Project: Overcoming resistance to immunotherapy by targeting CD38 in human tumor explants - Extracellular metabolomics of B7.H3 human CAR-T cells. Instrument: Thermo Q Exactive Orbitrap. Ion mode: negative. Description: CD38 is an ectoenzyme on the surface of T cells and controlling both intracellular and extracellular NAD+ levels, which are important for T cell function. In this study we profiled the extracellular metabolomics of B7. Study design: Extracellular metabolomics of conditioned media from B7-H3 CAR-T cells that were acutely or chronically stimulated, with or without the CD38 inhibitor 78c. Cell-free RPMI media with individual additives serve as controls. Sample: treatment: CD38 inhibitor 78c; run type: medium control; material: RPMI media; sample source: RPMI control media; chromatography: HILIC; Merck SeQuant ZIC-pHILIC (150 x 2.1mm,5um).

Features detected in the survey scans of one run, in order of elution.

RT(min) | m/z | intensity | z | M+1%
17.48 | 372.893 | 3.2e5 | - | -
17.50 | 82.974 | 6.0e5 | - | -
17.50 | 220.918 | 5.3e5 | - | -
17.50 | 266.928 | 4.4e5 | - | -
17.50 | 81.015 | 2.6e5 | - | -
17.52 | 386.880 | 4.7e5 | - | -
17.52 | 163.015 | 4.6e5 | - | -
17.52 | 162.983 | 3.0e5 | - | -
17.54 | 352.862 | 7.7e5 | - | -
17.54 | 185.971 | 7.2e5 | - | -
17.54 | 186.972 | 4.3e5 | - | -
17.54 | 306.921 | 4.0e5 | - | -
17.54 | 120.972 | 3.4e5 | - | -
17.54 | 162.936 | 2.6e5 | - | -
17.56 | 376.886 | 5.5e5 | - | -
17.56 | 888.375 | 4.5e5 | - | -
17.56 | 122.963 | 4.5e5 | - | -
17.56 | 273.924 | 3.5e5 | - | -
17.58 | 162.968 | 1.7e6 | - | -
17.58 | 294.920 | 1.5e6 | - | -
17.58 | 180.926 | 1.3e6 | - | -
17.58 | 246.897 | 7.8e5 | - | -
17.58 | 182.923 | 6.5e5 | - | -
17.58 | 228.970 | 5.1e5 | - | -
17.58 | 122.972 | 4.3e5 | - | -
17.58 | 228.840 | 3.0e5 | - | -
17.60 | 277.924 | 2.1e6 | - | -
17.60 | 838.728 | 1.6e6 | - | -
17.60 | 343.896 | 1.5e6 | - | -
17.60 | 270.942 | 1.1e6 | - | -
17.60 | 183.983 | 9.9e5 | - | -
17.60 | 237.932 | 9.5e5 | - | -
17.60 | 547.324 | 7.1e5 | - | -
17.60 | 822.753 | 6.6e5 | - | -
17.60 | 458.825 | 5.5e5 | - | -
17.60 | 100.988 | 5.3e5 | - | -
17.60 | 180.970 | 4.7e5 | - | -
17.60 | 229.024 | 4.2e5 | - | -
17.62 | 633.795 | 2.8e6 | - | -
17.62 | 580.312 | 2.8e6 | - | -
17.62 | 931.191 | 2.1e6 | - | -
17.62 | 162.952 | 2.0e6 | - | -
17.62 | 931.025 | 1.6e6 | - | -
17.62 | 697.440 | 1.5e6 | - | -
17.62 | 966.347 | 1.2e6 | 3 | 103
17.62 | 719.430 | 1.2e6 | - | -
17.62 | 314.918 | 9.2e5 | - | -
17.62 | 102.990 | 8.4e5 | - | -
17.62 | 354.892 | 8.2e5 | - | -
17.62 | 482.870 | 8.0e5 | - | -
17.62 | 865.725 | 7.6e5 | - | -
17.62 | 867.220 | 7.3e5 | - | -
17.62 | 887.709 | 6.0e5 | - | -
17.62 | 99.748 | 4.1e5 | - | -
17.64 | 803.071 | 2.2e6 | - | -
17.64 | 817.399 | 2.0e6 | - | -
17.64 | 601.805 | 2.0e6 | - | -
17.64 | 813.737 | 2.0e6 | - | -
17.64 | 754.753 | 1.4e6 | - | -
17.64 | 705.773 | 7.0e5 | - | -
17.64 | 83.725 | 4.0e5 | - | -
17.64 | 163.994 | 4.0e5 | - | -
17.66 | 683.776 | 2.1e6 | - | -
17.66 | 400.845 | 1.6e6 | - | -
17.66 | 362.891 | 1.4e6 | - | -
17.66 | 161.976 | 1.3e6 | - | -
17.66 | 527.328 | 1.1e6 | - | -
17.66 | 286.890 | 1.0e6 | - | -
17.66 | 70.313 | 9.9e5 | - | -
17.66 | 919.700 | 9.4e5 | - | -
17.66 | 972.685 | 8.8e5 | - | -
17.66 | 245.958 | 8.6e5 | - | -
17.66 | 87.974 | 7.1e5 | - | -
17.66 | 87.972 | 5.5e5 | - | -
17.68 | 898.208 | 2.7e6 | 2 | 62
17.68 | 866.720 | 2.6e6 | - | -
17.68 | 966.013 | 2.5e6 | - | -
17.68 | 754.419 | 2.4e6 | - | -
17.68 | 860.384 | 2.4e6 | - | -
17.68 | 838.394 | 2.0e6 | - | -
17.68 | 732.427 | 1.9e6 | - | -
17.68 | 767.751 | 1.9e6 | - | -
17.68 | 91.639 | 1.8e6 | - | -
17.68 | 228.922 | 1.7e6 | - | -
17.68 | 749.764 | 1.6e6 | - | -
17.68 | 303.908 | 1.6e6 | - | -
17.68 | 378.885 | 1.5e6 | - | -
17.68 | 79.865 | 1.5e6 | - | -
17.68 | 91.637 | 1.4e6 | - | -
17.68 | 73.978 | 1.3e6 | - | -
17.68 | 845.395 | 1.2e6 | - | -
17.68 | 79.864 | 1.2e6 | - | -
17.68 | 468.854 | 1.1e6 | - | -
17.68 | 76.200 | 1.1e6 | - | -
17.68 | 944.358 | 1.1e6 | - | -
17.68 | 880.716 | 1.1e6 | - | -
17.68 | 73.977 | 9.8e5 | - | -
17.68 | 188.956 | 9.5e5 | - | -
17.68 | 833.743 | 9.2e5 | - | -
17.68 | 392.854 | 8.4e5 | - | -
17.68 | 939.697 | 6.9e5 | - | -
17.68 | 85.752 | 6.1e5 | - | -
17.68 | 93.861 | 5.6e5 | - | -
17.68 | 91.740 | 5.2e5 | - | -
17.68 | 83.788 | 3.3e5 | - | -
17.69 | 878.211 | 2.5e6 | 2 | 69
17.69 | 719.096 | 2.2e6 | - | -
17.69 | 134.973 | 2.0e6 | - | -
17.69 | 648.118 | 1.8e6 | - | -
17.69 | 951.191 | 1.6e6 | 2 | 102
17.69 | 156.955 | 1.5e6 | - | -
17.69 | 661.449 | 1.3e6 | - | -
17.69 | 931.358 | 1.3e6 | - | -
17.69 | 896.038 | 1.3e6 | - | -
17.69 | 101.989 | 1.1e6 | - | -
17.69 | 103.413 | 1.0e6 | - | -
17.69 | 323.904 | 9.8e5 | - | -
17.69 | 82.087 | 9.4e5 | - | -
17.69 | 377.901 | 9.4e5 | - | -
17.69 | 830.737 | 9.2e5 | - | -
17.69 | 886.725 | 8.8e5 | - | -
17.69 | 369.385 | 6.9e5 | - | -
17.69 | 826.232 | 6.6e5 | - | -
17.69 | 93.859 | 5.3e5 | - | -
17.69 | 97.525 | 4.6e5 | - | -
17.69 | 97.526 | 4.3e5 | - | -
17.71 | 895.704 | 2.2e6 | - | -
17.71 | 873.714 | 2.1e6 | 3 | 93
17.71 | 124.001 | 1.9e6 | - | -
17.71 | 189.942 | 1.9e6 | - | -
17.71 | 454.351 | 1.8e6 | - | -
17.71 | 256.926 | 1.6e6 | - | -
17.71 | 334.874 | 1.5e6 | - | -
17.71 | 310.934 | 1.4e6 | - | -
17.71 | 782.078 | 1.3e6 | - | -
17.71 | 376.906 | 1.3e6 | - | -
17.71 | 855.728 | 1.3e6 | - | -
17.71 | 984.175 | 1.3e6 | 2 | 62
17.71 | 384.875 | 1.2e6 | - | -
17.71 | 387.878 | 1.2e6 | - | -
17.71 | 294.886 | 1.2e6 | - | -
17.71 | 100.001 | 1.0e6 | - | -
17.71 | 356.904 | 9.8e5 | - | -
17.71 | 417.861 | 9.0e5 | - | -
17.71 | 76.198 | 8.8e5 | - | -
17.71 | 103.411 | 8.4e5 | - | -
17.71 | 70.311 | 7.9e5 | - | -
17.71 | 879.215 | 6.3e5 | - | -
17.71 | 72.534 | 2.9e5 | - | -
17.73 | 825.061 | 2.4e6 | - | -
17.73 | 707.772 | 2.4e6 | - | -
17.73 | 789.740 | 2.0e6 | 3 | 88
17.73 | 190.954 | 1.7e6 | - | -
17.73 | 420.863 | 1.3e6 | - | -
17.73 | 590.814 | 1.3e6 | - | -
17.73 | 917.701 | 1.1e6 | - | -
17.73 | 923.363 | 9.8e5 | - | -
17.73 | 810.073 | 9.7e5 | - | -
17.73 | 367.857 | 8.3e5 | - | -
17.73 | 165.973 | 8.0e5 | - | -
17.73 | 655.790 | 7.7e5 | - | -
17.73 | 811.737 | 7.0e5 | - | -
17.73 | 586.817 | 7.0e5 | - | -
17.73 | 540.818 | 6.8e5 | - | -
17.73 | 739.429 | 6.1e5 | - | -
17.75 | 684.109 | 1.5e6 | - | -
17.75 | 389.876 | 1.5e6 | - | -
17.75 | 205.965 | 1.4e6 | - | -
17.75 | 311.929 | 1.3e6 | - | -
17.75 | 909.035 | 1.3e6 | - | -
17.75 | 315.401 | 1.0e6 | - | -
17.75 | 207.953 | 7.9e5 | - | -
17.75 | 417.894 | 7.1e5 | - | -
17.75 | 916.036 | 6.9e5 | - | -
17.75 | 85.751 | 6.0e5 | - | -
17.75 | 228.839 | 4.1e5 | - | -
17.75 | 920.204 | 4.0e5 | - | -
17.75 | 262.919 | 3.9e5 | - | -
17.77 | 845.226 | 2.7e6 | 2 | 94
17.77 | 979.345 | 1.5e6 | - | -
17.77 | 774.751 | 1.0e6 | - | -
17.77 | 899.209 | 9.0e5 | - | -
17.77 | 720.266 | 8.3e5 | 2 | 98
17.77 | 434.855 | 6.8e5 | - | -
17.77 | 222.926 | 5.2e5 | - | -
17.79 | 838.727 | 1.9e6 | - | -
17.79 | 228.941 | 1.6e6 | - | -
17.79 | 932.696 | 1.6e6 | - | -
17.79 | 692.784 | 1.4e6 | - | -
17.79 | 271.937 | 1.4e6 | - | -
17.79 | 909.711 | 1.2e6 | - | -
17.79 | 400.889 | 1.2e6 | - | -
17.79 | 888.043 | 1.1e6 | - | -
17.79 | 759.761 | 1.1e6 | - | -
17.79 | 454.851 | 9.6e5 | - | -
17.79 | 944.692 | 8.1e5 | - | -
17.79 | 402.371 | 8.0e5 | - | -
17.79 | 667.283 | 6.8e5 | - | -
17.79 | 646.788 | 6.3e5 | - | -
17.79 | 100.219 | 5.5e5 | - | -
17.79 | 162.904 | 4.0e5 | - | -
17.81 | 825.395 | 1.8e6 | - | -
17.81 | 860.718 | 1.8e6 | - | -
17.81 | 171.960 | 1.5e6 | - | -
17.81 | 335.397 | 1.4e6 | - | -
17.81 | 697.106 | 1.3e6 | - | -
17.81 | 803.405 | 1.3e6 | - | -
17.81 | 768.084 | 1.2e6 | - | -
17.81 | 190.943 | 1.1e6 | - | -
17.81 | 711.435 | 1.0e6 | - | -
17.81 | 416.899 | 9.6e5 | - | -
17.81 | 124.971 | 8.0e5 | - | -
17.81 | 82.085 | 7.0e5 | - | -
17.81 | 922.049 | 6.4e5 | - | -
17.81 | 687.281 | 6.3e5 | - | -
17.81 | 634.297 | 5.9e5 | - | -
17.83 | 296.907 | 2.8e6 | - | -
17.83 | 508.834 | 2.5e6 | - | -
17.83 | 732.761 | 1.6e6 | - | -
17.83 | 204.970 | 1.5e6 | - | -
17.83 | 315.901 | 7.8e5 | - | -
17.83 | 400.903 | 7.5e5 | - | -
17.83 | 740.262 | 6.7e5 | - | -
17.83 | 81.015 | 4.3e5 | - | -
17.85 | 296.918 | 1.5e6 | - | -
17.85 | 82.975 | 9.3e5 | - | -
17.85 | 185.975 | 5.5e5 | - | -
17.85 | 168.961 | 4.7e5 | - | -
17.87 | 313.917 | 1.3e6 | - | -
17.87 | 402.883 | 9.8e5 | - | -
17.87 | 100.982 | 3.7e5 | - | -
17.89 | 162.954 | 1.7e6 | - | -
17.89 | 123.971 | 1.0e6 | - | -
17.89 | 228.916 | 7.1e5 | - | -
17.90 | 162.953 | 1.9e6 | - | -
17.90 | 808.061 | 7.9e5 | - | -
17.90 | 188.930 | 6.4e5 | - | -
17.90 | 710.272 | 4.6e5 | - | -
17.90 | 886.200 | 3.9e5 | - | -
17.90 | 266.928 | 3.9e5 | - | -
17.92 | 905.693 | 1.4e6 | - | -
17.92 | 852.717 | 1.3e6 | - | -
17.92 | 794.731 | 9.8e5 | - | -
17.92 | 737.417 | 7.7e5 | - | -
17.92 | 232.924 | 7.1e5 | - | -
17.92 | 373.884 | 6.4e5 | - | -
17.92 | 208.954 | 4.3e5 | - | -
17.92 | 306.921 | 3.4e5 | - | -
17.92 | 141.981 | 3.1e5 | - | -
17.92 | 162.982 | 2.7e5 | - | -
17.94 | 832.713 | 2.8e6 | - | -
17.94 | 885.696 | 1.6e6 | - | -
17.94 | 830.051 | 1.2e6 | - | -
17.94 | 688.765 | 9.3e5 | - | -
17.94 | 938.676 | 9.3e5 | - | -
17.94 | 759.410 | 8.3e5 | - | -
17.94 | 843.385 | 8.2e5 | - | -
17.94 | 724.087 | 8.0e5 | - | -
17.94 | 958.676 | 7.0e5 | - | -
17.94 | 84.009 | 5.8e5 | - | -
17.94 | 186.972 | 3.7e5 | - | -
17.96 | 779.732 | 2.6e6 | 1 | 21
17.96 | 162.969 | 9.6e5 | - | -
17.96 | 621.287 | 8.9e5 | 2 | 89
17.96 | 674.269 | 7.7e5 | 2 | 103
17.96 | 694.265 | 6.2e5 | 2 | 126
17.96 | 991.658 | 5.5e5 | - | -
17.96 | 780.233 | 5.3e5 | 2 | 99
17.96 | 900.694 | 5.2e5 | - | -
17.96 | 188.948 | 4.0e5 | - | -
17.98 | 799.728 | 2.4e6 | 1 | 24
17.98 | 461.836 | 2.3e6 | - | -
17.98 | 587.797 | 2.2e6 | - | -
17.98 | 787.719 | 1.2e6 | 1 | 32
17.98 | 860.699 | 1.1e6 | - | -
17.98 | 913.680 | 9.6e5 | - | -
17.98 | 727.251 | 7.3e5 | 2 | 78
17.98 | 924.682 | 6.2e5 | - | -
17.98 | 774.729 | 6.1e5 | - | -
17.98 | 641.282 | 5.7e5 | 2 | 124
17.98 | 568.302 | 5.7e5 | 2 | 114
17.98 | 893.683 | 5.4e5 | - | -
17.98 | 514.818 | 5.1e5 | - | -
17.98 | 818.715 | 5.0e5 | - | -
17.98 | 708.758 | 4.7e5 | - | -
17.98 | 833.214 | 3.8e5 | - | -
17.98 | 776.728 | 3.7e5 | - | -
17.98 | 788.221 | 3.5e5 | 2 | 114
18.00 | 648.767 | 2.3e6 | - | -
18.00 | 701.751 | 2.1e6 | 1 | 29
18.00 | 409.356 | 1.7e6 | - | -
18.00 | 754.733 | 1.6e6 | - | -
18.00 | 668.763 | 1.5e6 | - | -
18.00 | 356.374 | 1.3e6 | - | -
18.00 | 595.784 | 1.2e6 | 1 | 33
18.00 | 807.715 | 1.1e6 | - | -
18.00 | 376.370 | 1.0e6 | - | -
18.00 | 534.814 | 8.3e5 | - | -
18.00 | 747.247 | 6.3e5 | 2 | 87
18.00 | 868.686 | 3.6e5 | - | -
18.00 | 122.972 | 3.2e5 | - | -
18.00 | 163.112 | 2.9e5 | - | -
18.02 | 681.754 | 2.0e6 | 1 | 25
18.02 | 342.882 | 1.3e6 | - | -
18.02 | 302.890 | 1.2e6 | - | -
18.02 | 742.722 | 1.1e6 | - | -
18.02 | 762.720 | 1.0e6 | - | -
18.02 | 815.701 | 8.1e5 | - | -
18.02 | 394.860 | 5.7e5 | - | -
18.02 | 606.788 | 4.8e5 | - | -
18.02 | 496.826 | 3.7e5 | - | -
18.02 | 80.965 | 2.7e5 | - | -
18.04 | 856.676 | 2.6e6 | 1 | 11
18.04 | 469.823 | 1.7e6 | 1 | 27
18.04 | 636.758 | 1.7e6 | 1 | 19
18.04 | 575.788 | 1.6e6 | - | -
18.04 | 689.741 | 1.6e6 | 1 | 33
18.04 | 962.641 | 1.4e6 | - | -
18.04 | 500.823 | 1.3e6 | - | -
18.04 | 583.774 | 1.3e6 | - | -
18.04 | 417.343 | 1.1e6 | - | -
18.04 | 603.770 | 9.4e5 | - | -
18.04 | 709.737 | 9.3e5 | - | -
18.04 | 795.707 | 8.6e5 | - | -
18.04 | 670.762 | 5.1e5 | - | -
18.04 | 896.669 | 3.4e5 | - | -
18.04 | 322.886 | 3.4e5 | - | -
18.04 | 790.704 | 3.0e5 | - | -
18.04 | 637.260 | 3.0e5 | 2 | 105
18.04 | 200.957 | 2.7e5 | - | -
18.06 | 750.711 | 2.7e6 | 1 | 10
18.06 | 328.888 | 1.8e6 | - | -
18.06 | 477.810 | 1.3e6 | 1 | 24
18.06 | 656.754 | 1.3e6 | 1 | 38
18.06 | 684.739 | 1.1e6 | - | -
18.06 | 978.614 | 9.7e5 | - | -
18.06 | 652.732 | 8.8e5 | 1 | 41
18.06 | 664.740 | 7.9e5 | 1 | 50
18.06 | 717.724 | 7.0e5 | 1 | 50
18.06 | 425.330 | 6.9e5 | - | -
18.06 | 803.691 | 5.6e5 | - | -
18.06 | 364.361 | 5.5e5 | - | -
18.06 | 778.694 | 4.9e5 | - | -
18.06 | 558.776 | 4.9e5 | - | -
18.06 | 811.679 | 4.6e5 | - | -
18.06 | 770.707 | 4.5e5 | - | -
18.06 | 994.587 | 4.4e5 | - | -
18.06 | 874.649 | 4.2e5 | - | -
18.06 | 550.787 | 4.2e5 | - | -
18.06 | 758.698 | 3.6e5 | - | -
18.06 | 980.611 | 2.9e5 | - | -
18.06 | 806.676 | 2.9e5 | - | -
18.08 | 391.842 | 1.7e6 | 1 | 29
18.08 | 872.650 | 1.5e6 | - | -
18.08 | 766.686 | 1.5e6 | 1 | 17
18.08 | 485.797 | 1.1e6 | 1 | 28
18.08 | 697.728 | 9.1e5 | - | -
18.08 | 591.761 | 8.4e5 | 1 | 61
18.08 | 611.759 | 7.5e5 | 1 | 61
18.08 | 725.710 | 6.0e5 | - | -
18.08 | 672.726 | 6.0e5 | 1 | 47
18.08 | 713.702 | 4.6e5 | - | -
18.08 | 686.738 | 4.3e5 | - | -
18.08 | 706.715 | 3.9e5 | - | -
18.08 | 622.763 | 3.9e5 | - | -
18.08 | 733.699 | 2.9e5 | - | -
18.08 | 286.916 | 2.8e5 | - | -
18.08 | 822.651 | 2.6e5 | - | -
18.08 | 293.898 | 2.6e5 | - | -
18.10 | 660.719 | 2.6e6 | 1 | 13
18.10 | 594.746 | 2.3e6 | - | -
18.10 | 288.895 | 2.0e6 | - | -
18.10 | 371.846 | 2.0e6 | 1 | 25
18.10 | 516.797 | 1.2e6 | - | -
18.10 | 300.872 | 8.5e5 | - | -
18.10 | 700.713 | 8.0e5 | - | -
18.10 | 782.659 | 7.9e5 | - | -
18.10 | 619.746 | 5.9e5 | 1 | 36
18.10 | 596.744 | 5.7e5 | - | -
18.10 | 705.715 | 4.7e5 | - | -
18.10 | 410.833 | 4.3e5 | - | -
18.10 | 218.926 | 4.0e5 | - | -
18.10 | 627.733 | 3.9e5 | - | -
18.10 | 714.701 | 3.5e5 | - | -
18.10 | 206.928 | 3.4e5 | - | -
18.10 | 566.763 | 3.1e5 | - | -
18.10 | 641.740 | 2.9e5 | - | -
18.10 | 890.622 | 2.7e5 | - | -
18.10 | 312.893 | 2.6e5 | - | -
18.10 | 358.856 | 2.6e5 | - | -
18.12 | 222.923 | 2.1e6 | - | -
18.12 | 440.802 | 1.3e6 | - | -
18.12 | 888.623 | 1.1e6 | - | -
18.12 | 532.771 | 1.1e6 | - | -
18.12 | 134.973 | 8.4e5 | - | -
18.12 | 493.784 | 8.0e5 | 1 | 36
18.12 | 599.748 | 6.4e5 | 1 | 62
18.12 | 399.829 | 5.9e5 | - | -
18.12 | 607.735 | 4.5e5 | - | -
18.12 | 702.712 | 3.9e5 | - | -
